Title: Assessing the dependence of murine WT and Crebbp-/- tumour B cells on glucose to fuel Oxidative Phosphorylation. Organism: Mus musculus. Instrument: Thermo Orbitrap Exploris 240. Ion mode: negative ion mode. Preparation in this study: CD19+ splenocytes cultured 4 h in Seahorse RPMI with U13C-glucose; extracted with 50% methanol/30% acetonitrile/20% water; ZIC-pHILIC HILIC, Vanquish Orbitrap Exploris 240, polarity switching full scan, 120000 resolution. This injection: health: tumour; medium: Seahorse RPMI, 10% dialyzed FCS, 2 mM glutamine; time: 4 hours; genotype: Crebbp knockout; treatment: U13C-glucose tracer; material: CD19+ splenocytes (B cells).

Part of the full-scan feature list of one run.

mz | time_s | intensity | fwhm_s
378.146 | 366 | 1.3e5 | 127
343.063 | 367 | 2.6e5 | 107
300.039 | 367 | 9.5e4 | 73
118.051 | 368 | 1.2e5 | 78
399.124 | 368 | 7.4e4 | 90
183.082 | 368 | 4.4e4 | 7
207.050 | 368 | 3.7e4 | 136
361.125 | 368 | 3.6e4 | 13
254.015 | 369 | 1.4e5 | 48
272.019 | 369 | 1.2e5 | 92
224.028 | 369 | 4.2e4 | 57
569.968 | 369 | 3.6e4 | 86
566.186 | 369 | 3.4e4 | 78
130.023 | 369 | 3.3e4 | 68
173.958 | 370 | 1.1e5 | 82
79.957 | 370 | 1.0e5 | 14
83.025 | 370 | 9.9e4 | 6
174.955 | 370 | 8.0e4 | 72
165.019 | 371 | 3.1e5 | 85
154.947 | 371 | 1.9e5 | 83
122.968 | 371 | 4.6e4 | 94
162.960 | 371 | 3.1e4 | 30
90.971 | 372 | 8.2e4 | 67
654.239 | 372 | 5.5e4 | 86
240.022 | 372 | 3.6e4 | 73
519.145 | 372 | 3.0e4 | 28
169.051 | 372 | 3.5e4 | 39
266.038 | 372 | 3.0e4 | 70
165.058 | 373 | 1.0e5 | 12
195.811 | 375 | 4.5e5 | 3
257.819 | 375 | 1.6e5 | 4
264.005 | 375 | 6.2e4 | 5
227.056 | 375 | 3.1e4 | 7
224.013 | 376 | 3.4e5 | 6
226.010 | 376 | 8.0e4 | 5
437.098 | 376 | 3.6e4 | 4
172.832 | 377 | 1.0e5 | 13
435.101 | 377 | 7.8e4 | 7
176.826 | 377 | 6.4e4 | 12
282.098 | 377 | 3.1e4 | 82
106.041 | 378 | 5.1e5 | 9
83.025 | 378 | 1.4e5 | 4
228.009 | 378 | 6.2e4 | 15
121.041 | 378 | 3.6e4 | 44
523.996 | 378 | 3.0e4 | 5
168.836 | 379 | 4.0e5 | 12
172.830 | 379 | 3.4e5 | 12
208.986 | 379 | 2.7e5 | 16
169.834 | 379 | 2.4e5 | 16
171.832 | 379 | 8.8e4 | 13
191.035 | 379 | 5.8e4 | 21
173.829 | 379 | 5.3e4 | 13
542.007 | 379 | 4.1e4 | 6
262.079 | 379 | 3.8e4 | 6
166.023 | 379 | 3.8e4 | 59
191.020 | 380 | 4.5e5 | 83
668.233 | 380 | 1.9e5 | 14
294.993 | 380 | 1.6e5 | 9
140.072 | 380 | 1.3e5 | 148
726.192 | 380 | 1.0e5 | 13
210.983 | 380 | 8.6e4 | 14
422.159 | 380 | 7.2e4 | 11
189.077 | 380 | 5.8e4 | 6
326.125 | 380 | 4.4e4 | 19
209.030 | 380 | 4.3e4 | 39
189.040 | 380 | 4.2e4 | 29
329.153 | 380 | 4.1e4 | 10
327.109 | 380 | 4.0e4 | 14
296.114 | 380 | 3.1e4 | 10
446.019 | 380 | 3.0e4 | 6
173.009 | 381 | 1.4e5 | 12
268.901 | 381 | 1.2e5 | 9
308.057 | 381 | 9.1e4 | 69
244.119 | 381 | 7.0e4 | 15
786.147 | 381 | 4.7e4 | 14
531.078 | 381 | 4.6e4 | 11
202.072 | 381 | 4.1e4 | 59
293.997 | 381 | 3.8e4 | 7
366.016 | 381 | 3.3e4 | 6
206.031 | 381 | 3.1e4 | 23
201.113 | 381 | 3.0e4 | 146
217.072 | 381 | 3.0e4 | 6
517.100 | 382 | 3.1e5 | 15
183.082 | 382 | 2.0e5 | 4
310.130 | 382 | 1.8e5 | 12
174.829 | 382 | 1.8e5 | 12
226.013 | 382 | 1.8e5 | 12
364.889 | 382 | 1.5e5 | 9
229.072 | 382 | 1.2e5 | 12
242.103 | 382 | 1.1e5 | 13
311.114 | 382 | 9.8e4 | 13
328.169 | 382 | 9.8e4 | 10
273.101 | 382 | 8.6e4 | 10
133.051 | 382 | 8.1e4 | 95
366.886 | 382 | 6.7e4 | 12
216.088 | 382 | 6.6e4 | 10
329.124 | 382 | 6.1e4 | 21
162.842 | 382 | 6.0e4 | 13
270.898 | 382 | 5.7e4 | 11
240.088 | 382 | 5.2e4 | 58
460.145 | 382 | 5.0e4 | 16
290.906 | 382 | 4.8e4 | 12
310.902 | 382 | 4.7e4 | 6
217.108 | 382 | 4.4e4 | 15
451.110 | 382 | 4.1e4 | 8
245.067 | 382 | 3.6e4 | 6
208.928 | 382 | 3.6e4 | 9
423.927 | 382 | 3.5e4 | 13
201.040 | 382 | 3.3e4 | 90
232.925 | 383 | 5.5e5 | 11
135.030 | 383 | 4.9e5 | 9
139.043 | 383 | 2.7e5 | 8
243.087 | 383 | 1.3e5 | 14
728.188 | 383 | 8.6e4 | 14
239.004 | 383 | 8.1e4 | 7
419.933 | 383 | 5.4e4 | 11
247.040 | 383 | 5.0e4 | 6
347.138 | 383 | 4.8e4 | 12
334.991 | 383 | 3.9e4 | 6
330.166 | 383 | 3.8e4 | 7
364.132 | 383 | 3.2e4 | 4
209.934 | 384 | 5.6e5 | 11
130.957 | 384 | 2.1e5 | 7
287.912 | 384 | 2.1e5 | 12
366.104 | 384 | 1.6e5 | 8
575.059 | 384 | 1.5e5 | 12
573.062 | 384 | 1.4e5 | 12
212.928 | 384 | 1.3e5 | 12
449.113 | 384 | 1.1e5 | 9
245.043 | 384 | 1.1e5 | 10
365.968 | 384 | 8.7e4 | 12
132.954 | 384 | 7.8e4 | 8
233.924 | 384 | 6.8e4 | 12
234.922 | 384 | 5.5e4 | 11
402.081 | 384 | 5.2e4 | 6
150.887 | 384 | 4.9e4 | 14
204.051 | 384 | 4.9e4 | 23
303.086 | 384 | 4.6e4 | 11
180.067 | 385 | 5.6e5 | 12
311.912 | 385 | 4.1e5 | 14
515.104 | 385 | 3.5e5 | 16
363.971 | 385 | 2.0e5 | 15
223.050 | 385 | 1.3e5 | 8
289.909 | 385 | 9.8e4 | 11
188.093 | 385 | 9.4e4 | 15
257.925 | 385 | 9.4e4 | 15
421.930 | 385 | 7.7e4 | 12
218.043 | 385 | 6.5e4 | 10
286.010 | 385 | 5.1e4 | 41
150.079 | 385 | 5.1e4 | 15
220.050 | 385 | 4.8e4 | 9
152.884 | 385 | 4.7e4 | 12
633.018 | 385 | 4.5e4 | 11
252.067 | 385 | 3.8e4 | 6
167.054 | 385 | 3.7e4 | 10
379.945 | 385 | 3.7e4 | 11
190.036 | 385 | 3.5e4 | 19
275.098 | 385 | 3.3e4 | 8
316.140 | 385 | 3.3e4 | 9
119.947 | 385 | 3.2e4 | 6
329.923 | 385 | 5.2e5 | 12
258.921 | 385 | 3.6e5 | 21
221.053 | 385 | 3.3e5 | 10
217.030 | 385 | 2.3e5 | 10
156.043 | 385 | 2.2e5 | 7
361.974 | 385 | 1.8e5 | 14
275.935 | 385 | 1.2e5 | 20
390.886 | 385 | 1.2e5 | 11
335.902 | 385 | 9.7e4 | 11
224.040 | 385 | 9.5e4 | 7
334.913 | 385 | 7.8e4 | 12
158.040 | 385 | 7.6e4 | 6
278.928 | 385 | 5.5e4 | 20
631.021 | 385 | 4.8e4 | 9
302.018 | 385 | 4.6e4 | 6
260.918 | 385 | 3.9e4 | 6
276.932 | 386 | 5.1e5 | 14
174.947 | 386 | 1.3e5 | 10
316.902 | 386 | 7.2e4 | 13
577.056 | 386 | 5.2e4 | 12
433.896 | 386 | 4.3e4 | 10
307.016 | 386 | 4.2e4 | 16
154.062 | 386 | 4.2e4 | 60
439.876 | 386 | 3.7e4 | 6
126.031 | 386 | 3.2e4 | 9
396.865 | 386 | 3.2e4 | 10
336.898 | 387 | 2.9e5 | 13
205.075 | 387 | 1.7e5 | 15
250.050 | 387 | 1.3e5 | 22
246.049 | 387 | 5.4e4 | 19
305.019 | 387 | 5.3e4 | 18
216.043 | 387 | 4.9e4 | 9
216.036 | 387 | 4.5e4 | 16
358.912 | 387 | 4.1e4 | 16
436.889 | 387 | 3.5e4 | 6
465.121 | 387 | 3.5e4 | 6
302.928 | 387 | 3.4e4 | 11
96.922 | 388 | 1.7e5 | 21
406.902 | 388 | 1.5e5 | 10
440.872 | 388 | 8.6e4 | 8
178.054 | 388 | 8.5e4 | 26
380.905 | 388 | 7.5e4 | 9
356.915 | 388 | 6.6e4 | 10
207.072 | 388 | 6.1e4 | 15
321.987 | 388 | 4.4e4 | 17
379.909 | 388 | 3.9e4 | 13
242.961 | 388 | 3.0e4 | 6
111.020 | 389 | 2.5e5 | 8
784.150 | 389 | 1.1e5 | 11
391.026 | 389 | 8.1e4 | 7
407.162 | 389 | 4.6e4 | 8
443.139 | 389 | 4.2e4 | 6
291.066 | 389 | 4.1e4 | 7
200.932 | 389 | 3.8e4 | 12
292.069 | 390 | 5.3e5 | 7
196.075 | 390 | 3.4e5 | 9
234.931 | 390 | 1.6e5 | 19
197.958 | 390 | 1.2e5 | 19
146.082 | 390 | 1.2e5 | 8
251.945 | 390 | 1.0e5 | 19
243.062 | 390 | 6.0e4 | 7
247.057 | 390 | 5.9e4 | 24
354.061 | 390 | 5.6e4 | 15
138.033 | 390 | 5.4e4 | 8
252.942 | 391 | 3.7e5 | 19
198.072 | 391 | 1.2e5 | 9
236.928 | 391 | 6.7e4 | 19
216.965 | 391 | 5.4e4 | 16
222.080 | 391 | 4.3e4 | 18
169.061 | 391 | 3.4e4 | 6
190.016 | 391 | 3.0e4 | 13
197.068 | 392 | 9.9e4 | 21
112.004 | 392 | 3.4e4 | 16
199.805 | 393 | 3.9e5 | 5
162.839 | 393 | 2.4e5 | 5
160.842 | 393 | 2.1e5 | 4
89.970 | 393 | 1.0e5 | 13
198.061 | 393 | 6.6e4 | 21
248.979 | 393 | 4.8e4 | 8
348.888 | 394 | 5.0e4 | 16
288.877 | 394 | 3.5e4 | 7
197.973 | 395 | 1.3e5 | 12
346.891 | 395 | 1.2e5 | 16
144.970 | 395 | 1.1e5 | 11
197.022 | 395 | 7.3e4 | 17
836.009 | 395 | 5.5e4 | 7
301.983 | 395 | 5.0e4 | 7
356.983 | 395 | 4.7e4 | 7
328.484 | 395 | 4.6e4 | 6
230.072 | 395 | 4.3e4 | 10
137.036 | 395 | 3.8e4 | 187
785.669 | 395 | 3.7e4 | 6
194.095 | 395 | 3.2e4 | 6
658.665 | 395 | 3.1e4 | 7
87.973 | 396 | 1.5e5 | 11
127.015 | 396 | 1.0e5 | 22
695.333 | 396 | 9.4e4 | 6
696.665 | 396 | 6.7e4 | 6
838.672 | 396 | 6.2e4 | 6
253.942 | 396 | 5.9e4 | 19
697.330 | 396 | 4.8e4 | 8
303.980 | 396 | 4.5e4 | 5
499.656 | 396 | 4.4e4 | 5
464.986 | 396 | 3.6e4 | 6
783.671 | 396 | 3.5e4 | 5
70.946 | 397 | 3.1e5 | 13
140.976 | 397 | 2.8e5 | 12
142.973 | 397 | 2.7e5 | 12
72.943 | 397 | 2.3e5 | 12
193.979 | 397 | 1.8e5 | 11
254.939 | 397 | 1.7e5 | 18
695.999 | 397 | 9.0e4 | 7
838.006 | 397 | 8.6e4 | 6
144.870 | 397 | 7.3e4 | 15
694.001 | 397 | 6.5e4 | 6
125.946 | 397 | 6.4e4 | 10
329.483 | 397 | 5.7e4 | 7
103.040 | 397 | 5.3e4 | 47
286.880 | 397 | 5.3e4 | 10
74.940 | 397 | 5.3e4 | 10
839.337 | 397 | 5.2e4 | 7
693.335 | 397 | 5.2e4 | 7
123.949 | 397 | 5.1e4 | 9
233.935 | 397 | 4.9e4 | 17
330.481 | 397 | 4.4e4 | 6
354.986 | 397 | 3.9e4 | 6
232.069 | 397 | 3.9e4 | 9
250.976 | 397 | 3.9e4 | 6
246.982 | 397 | 3.3e4 | 5
198.954 | 398 | 4.7e5 | 19
195.976 | 398 | 2.4e5 | 12
133.052 | 398 | 1.4e5 | 11
102.020 | 398 | 1.1e5 | 21
105.019 | 398 | 8.8e4 | 17
355.984 | 398 | 7.0e4 | 6
199.954 | 398 | 6.0e4 | 18
112.015 | 398 | 4.7e4 | 40
77.016 | 398 | 4.6e4 | 28
88.012 | 398 | 4.4e4 | 20
837.008 | 398 | 4.1e4 | 7
200.951 | 398 | 4.0e4 | 13
90.019 | 398 | 3.6e4 | 31
209.045 | 398 | 3.1e4 | 9
199.970 | 398 | 3.0e4 | 7
112.999 | 398 | 3.0e5 | 19
119.035 | 398 | 1.9e5 | 19
116.035 | 398 | 1.5e5 | 23
72.993 | 398 | 8.2e4 | 42
118.993 | 398 | 6.9e4 | 15
173.082 | 398 | 6.9e4 | 20
144.067 | 398 | 4.2e4 | 25
138.020 | 398 | 4.0e4 | 81
112.986 | 399 | 5.0e5 | 17
216.018 | 399 | 4.9e5 | 7
88.004 | 399 | 4.6e5 | 17
117.019 | 399 | 3.4e5 | 27
211.001 | 399 | 2.4e5 | 6
162.982 | 399 | 1.9e5 | 14
130.889 | 399 | 1.7e5 | 16
118.051 | 399 | 1.5e5 | 19
106.041 | 399 | 1.5e5 | 6
213.008 | 399 | 1.2e5 | 7
132.946 | 399 | 1.1e5 | 18
164.039 | 399 | 1.1e5 | 5
357.954 | 399 | 7.5e4 | 5
440.872 | 399 | 7.3e4 | 5
132.886 | 399 | 7.0e4 | 13
319.990 | 399 | 6.1e4 | 7
108.902 | 399 | 4.6e4 | 22
154.087 | 399 | 4.5e4 | 31
146.046 | 399 | 4.5e4 | 28
158.082 | 399 | 4.2e4 | 31
156.030 | 399 | 3.9e4 | 25
212.093 | 399 | 3.8e4 | 123
100.971 | 399 | 3.5e4 | 13
306.013 | 400 | 4.8e5 | 7
136.892 | 400 | 4.0e5 | 4
336.898 | 400 | 2.8e5 | 5
361.974 | 400 | 2.2e5 | 6
183.082 | 400 | 1.9e5 | 11
162.842 | 400 | 1.6e5 | 3
406.902 | 400 | 1.3e5 | 6
135.895 | 400 | 1.3e5 | 5
164.840 | 400 | 1.2e5 | 3
390.886 | 400 | 1.1e5 | 5
365.968 | 400 | 1.0e5 | 6
308.010 | 400 | 9.6e4 | 7
335.902 | 400 | 9.1e4 | 7
277.931 | 400 | 8.2e4 | 5
434.892 | 400 | 7.0e4 | 4
259.921 | 400 | 5.9e4 | 4
415.913 | 400 | 5.7e4 | 5
174.077 | 400 | 5.6e4 | 10
195.051 | 400 | 5.3e4 | 29
152.884 | 400 | 4.0e4 | 4
186.077 | 400 | 3.9e4 | 137
152.872 | 400 | 3.8e4 | 26
460.145 | 400 | 3.7e4 | 7
344.978 | 400 | 3.6e4 | 48
190.016 | 400 | 3.6e4 | 92
303.086 | 400 | 3.2e4 | 5
226.929 | 400 | 3.1e4 | 25
141.030 | 400 | 3.1e4 | 31
169.060 | 400 | 3.0e4 | 34
232.925 | 401 | 5.7e5 | 6
209.934 | 401 | 5.7e5 | 7
515.104 | 401 | 3.3e5 | 7
135.030 | 401 | 2.7e5 | 8
157.037 | 401 | 2.4e5 | 6
287.912 | 401 | 2.3e5 | 6
363.971 | 401 | 2.0e5 | 6
226.012 | 401 | 1.8e5 | 5
364.889 | 401 | 1.7e5 | 5
212.928 | 401 | 1.5e5 | 7
575.059 | 401 | 1.3e5 | 7
226.108 | 401 | 1.2e5 | 7
573.062 | 401 | 1.1e5 | 7
243.087 | 401 | 1.1e5 | 19
167.021 | 401 | 1.0e5 | 5
233.924 | 401 | 8.9e4 | 6
294.993 | 401 | 8.8e4 | 7
289.909 | 401 | 8.7e4 | 6
421.930 | 401 | 8.4e4 | 5
328.168 | 401 | 8.1e4 | 7
273.101 | 401 | 8.1e4 | 7
458.149 | 401 | 7.8e4 | 7
392.882 | 401 | 7.5e4 | 6
290.906 | 401 | 6.2e4 | 7
519.097 | 401 | 5.9e4 | 7
144.030 | 401 | 5.8e4 | 8
270.898 | 401 | 5.7e4 | 6
419.933 | 401 | 5.4e4 | 5
224.093 | 401 | 5.3e4 | 100
786.147 | 401 | 4.5e4 | 6
259.082 | 401 | 4.5e4 | 9
326.125 | 401 | 4.2e4 | 7
217.108 | 401 | 4.1e4 | 6
239.093 | 401 | 4.0e4 | 148
141.056 | 401 | 3.8e4 | 75
213.150 | 401 | 3.6e4 | 54
